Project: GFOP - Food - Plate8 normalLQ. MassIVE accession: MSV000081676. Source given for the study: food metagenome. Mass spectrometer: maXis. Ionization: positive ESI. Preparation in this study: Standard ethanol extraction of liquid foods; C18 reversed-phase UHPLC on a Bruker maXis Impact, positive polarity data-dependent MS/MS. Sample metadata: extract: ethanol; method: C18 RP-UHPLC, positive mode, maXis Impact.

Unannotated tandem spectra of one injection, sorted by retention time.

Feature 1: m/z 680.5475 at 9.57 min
[133.089,4 | 337.318,100 | 338.322,25 | 339.325,3]

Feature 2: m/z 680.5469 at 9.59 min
[133.089,4 | 337.318,100 | 338.322,24]

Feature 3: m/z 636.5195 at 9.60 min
[337.318,100 | 338.322,25 | 339.325,3]

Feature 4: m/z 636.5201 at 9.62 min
[133.089,3 | 309.287,4 | 337.318,100 | 338.321,24]

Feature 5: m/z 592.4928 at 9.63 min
[337.319,100 | 338.321,26 | 339.326,3]

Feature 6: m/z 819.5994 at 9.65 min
[133.089,1 | 184.076,1 | 309.288,2 | 339.334,5 | 340.338,5 | 341.340,2 | 816.548,1 | 816.646,1 | 817.027,1 | 817.579,2 | 819.600,100]

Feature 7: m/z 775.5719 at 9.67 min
[309.286,1 | 339.333,3 | 340.337,4 | 341.340,1 | 773.555,1 | 775.572,100]

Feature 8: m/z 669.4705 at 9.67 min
[133.089,2 | 177.117,1 | 281.256,1 | 309.286,10 | 310.290,3 | 311.294,1 | 325.318,32 | 326.322,7 | 327.324,1 | 667.444,1 | 667.485,2 | 669.470,100]

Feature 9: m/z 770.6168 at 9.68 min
[133.090,6 | 177.116,4 | 309.286,4 | 339.334,100 | 340.338,23 | 341.339,3 | 770.611,5]

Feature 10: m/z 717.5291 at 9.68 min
[89.062,1 | 117.093,1 | 123.121,1 | 133.091,1 | 151.116,1 | 177.115,1 | 255.236,1 | 281.254,1 | 283.270,2 | 307.268,1 | 309.211,1 | 309.285,7 | 310.293,2 | 325.272,1 | 325.320,2 | 326.322,3 | 327.327,1 | 389.257,1 | 437.248,1 | 447.297,1 | 505.337,1 | 563.387,1 | 575.513,3 | 576.523,1 | 577.528,1 | 599.437,1 | 600.428,1 | 701.439,1 | 713.500,1 | 713.953,1 | 714.499,14 | 715.504,7 | 715.773,1 | 715.963,3 | 717.528,100]

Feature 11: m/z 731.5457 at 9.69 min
[309.286,1 | 339.334,2 | 340.337,3 | 341.340,1 | 728.512,1 | 729.011,1 | 729.522,2 | 731.545,100]

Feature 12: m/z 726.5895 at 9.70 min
[133.088,5 | 309.287,3 | 339.334,100 | 340.338,24 | 726.589,4]

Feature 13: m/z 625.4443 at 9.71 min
[325.317,9 | 478.000,4 | 540.019,11 | 558.028,4 | 622.043,100 | 623.045,24 | 625.444,30]

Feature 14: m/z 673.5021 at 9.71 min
[89.063,1 | 107.088,1 | 133.088,1 | 253.222,1 | 255.231,1 | 283.268,2 | 307.269,2 | 309.286,11 | 310.284,1 | 325.313,2 | 326.320,1 | 327.323,1 | 339.354,1 | 393.221,1 | 437.241,1 | 507.296,1 | 525.307,1 | 669.472,3 | 669.947,1 | 670.372,1 | 670.473,20 | 670.956,1 | 671.475,10 | 671.591,1 | 671.941,3 | 673.502,100]

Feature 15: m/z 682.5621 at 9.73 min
[133.089,6 | 309.285,8 | 337.319,5 | 339.334,100 | 340.337,25 | 341.342,4]

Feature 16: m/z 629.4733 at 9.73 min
[89.063,2 | 109.100,1 | 283.270,2 | 309.286,6 | 310.288,1 | 326.307,1 | 327.321,1 | 339.332,2 | 525.301,1 | 616.251,2 | 625.445,1 | 626.444,10 | 627.250,1 | 627.451,14 | 627.907,2 | 629.474,100]

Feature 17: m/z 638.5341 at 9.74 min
[309.285,4 | 339.334,100 | 340.337,25 | 341.340,4]

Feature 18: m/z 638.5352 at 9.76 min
[89.061,3 | 133.088,7 | 255.240,4 | 283.269,4 | 297.285,5 | 307.271,3 | 309.286,34 | 310.292,10 | 311.296,3 | 337.317,18 | 338.321,4 | 339.334,100 | 340.333,23 | 635.412,5 | 635.456,4 | 636.433,10 | 636.920,5]

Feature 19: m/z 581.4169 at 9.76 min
[89.061,6 | 195.088,7 | 276.138,8 | 281.258,8 | 283.272,12 | 309.284,24 | 325.323,18 | 339.332,63 | 340.337,70 | 341.343,17 | 451.383,11 | 558.022,11 | 578.334,7 | 578.885,6 | 579.357,8 | 579.395,14 | 579.436,16 | 581.413,100]

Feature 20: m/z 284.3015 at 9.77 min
[69.073,1 | 70.068,3 | 83.088,1 | 84.083,13 | 95.088,2 | 97.103,3 | 98.098,1 | 112.117,1 | 116.977,1 | 140.147,2 | 145.022,2 | 192.879,2 | 201.060,2 | 224.244,2 | 228.900,2 | 233.904,1 | 243.125,2 | 266.289,8 | 267.295,3 | 271.135,1 | 284.301,100]

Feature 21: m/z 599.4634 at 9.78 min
[124.089,4 | 125.085,3 | 309.288,5 | 339.332,2 | 340.326,1 | 361.201,2 | 473.324,2 | 586.406,1 | 588.383,2 | 595.885,4 | 596.392,8 | 596.891,2 | 597.263,2 | 597.449,42 | 597.905,5 | 599.462,100]

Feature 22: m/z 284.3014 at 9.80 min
[83.088,9 | 84.083,9 | 112.113,7 | 116.975,5 | 133.976,6 | 201.059,8 | 210.890,7 | 212.125,5 | 228.899,11 | 233.904,7 | 266.295,22 | 271.126,9 | 284.303,100]

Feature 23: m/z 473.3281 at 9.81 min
[188.112,4 | 216.143,11 | 239.135,7 | 240.141,3 | 252.144,7 | 254.159,7 | 305.136,10 | 360.241,12 | 361.201,18 | 361.246,3 | 362.203,4 | 376.270,4 | 417.264,3 | 427.244,4 | 455.280,100 | 456.283,53 | 457.285,9 | 471.311,22]

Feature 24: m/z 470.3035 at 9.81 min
[188.111,3 | 216.143,8 | 239.136,6 | 254.160,4 | 305.136,4 | 360.241,5 | 361.199,5 | 427.248,4 | 455.280,100 | 456.283,37 | 457.287,6]

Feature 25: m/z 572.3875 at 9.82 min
[119.088,6 | 121.104,6 | 123.120,24 | 133.104,9 | 145.104,100 | 146.107,13 | 147.119,8 | 157.104,7 | 169.106,8 | 171.121,8 | 189.168,5 | 197.136,10 | 211.153,54 | 212.158,10 | 252.142,5 | 267.216,32 | 268.220,7 | 280.176,10 | 281.182,8 | 282.193,20 | 285.190,5 | 294.192,11 | 339.332,8 | 341.257,5 | 356.231,17 | 384.225,10 | 470.353,25 | 471.356,12 | 498.345,6 | 544.391,18 | 545.391,8 | 556.393,6 | 569.333,5 | 569.415,26 | 570.419,13 | 572.389,7]

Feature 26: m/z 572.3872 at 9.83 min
[123.120,29 | 133.104,11 | 145.104,100 | 146.110,14 | 157.104,9 | 169.107,9 | 197.137,10 | 211.153,51 | 212.157,9 | 232.140,16 | 240.144,9 | 252.146,17 | 267.166,12 | 267.216,33 | 268.220,8 | 280.175,13 | 282.192,94 | 283.194,12 | 294.192,12 | 310.186,15 | 326.182,30 | 327.184,9 | 339.336,28 | 340.339,9 | 356.230,88 | 357.233,18 | 384.224,40 | 385.228,11 | 470.355,27 | 544.394,17 | 556.389,17 | 557.393,10 | 569.333,12 | 569.414,70 | 570.417,30 | 572.389,9]

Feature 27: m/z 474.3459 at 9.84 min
[135.118,7 | 178.127,10 | 187.102,6 | 238.126,14 | 252.142,12 | 253.148,6 | 309.289,6 | 337.262,8 | 360.242,29 | 361.205,8 | 361.244,6 | 376.238,5 | 376.273,10 | 377.247,8 | 390.255,28 | 391.242,5 | 399.216,6 | 432.312,7 | 444.301,35 | 445.309,15 | 456.288,10 | 459.214,5 | 459.323,61 | 460.326,30 | 461.327,6 | 471.313,12 | 472.334,12 | 474.348,100]

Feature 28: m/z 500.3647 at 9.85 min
[121.102,5 | 150.093,5 | 165.132,9 | 173.136,8 | 188.110,5 | 191.145,11 | 202.128,35 | 203.132,7 | 204.106,5 | 205.162,13 | 206.167,5 | 214.128,8 | 215.139,5 | 226.126,7 | 227.135,10 | 228.144,5 | 240.146,7 | 253.156,5 | 266.163,8 | 267.168,6 | 268.169,7 | 280.172,5 | 282.189,14 | 292.174,6 | 294.193,9 | 306.193,5 | 308.209,15 | 309.213,5 | 336.242,18 | 337.246,5 | 482.352,100 | 483.357,73 | 484.355,13 | 497.393,14 | 498.386,44 | 500.361,67]

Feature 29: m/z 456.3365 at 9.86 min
[121.106,12 | 133.104,11 | 147.119,9 | 157.109,11 | 159.120,15 | 186.096,9 | 187.102,12 | 188.111,10 | 198.094,25 | 199.104,10 | 212.112,38 | 213.116,13 | 215.185,16 | 224.112,21 | 226.128,16 | 227.136,46 | 228.141,15 | 236.111,15 | 237.118,12 | 238.130,19 | 240.144,50 | 241.149,13 | 242.159,44 | 243.162,12 | 251.137,100 | 252.141,43 | 253.147,9 | 253.196,9 | 266.161,33 | 320.208,10 | 334.227,10 | 366.419,10 | 424.271,18 | 426.288,15 | 454.322,17 | 456.336,62]

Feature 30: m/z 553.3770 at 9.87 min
[203.057,6 | 208.099,6 | 263.123,9 | 276.146,6 | 309.287,13 | 311.301,18 | 339.334,21 | 340.335,10 | 526.320,6 | 550.424,12 | 550.641,21 | 551.364,16 | 551.650,8 | 551.859,6 | 553.380,100]
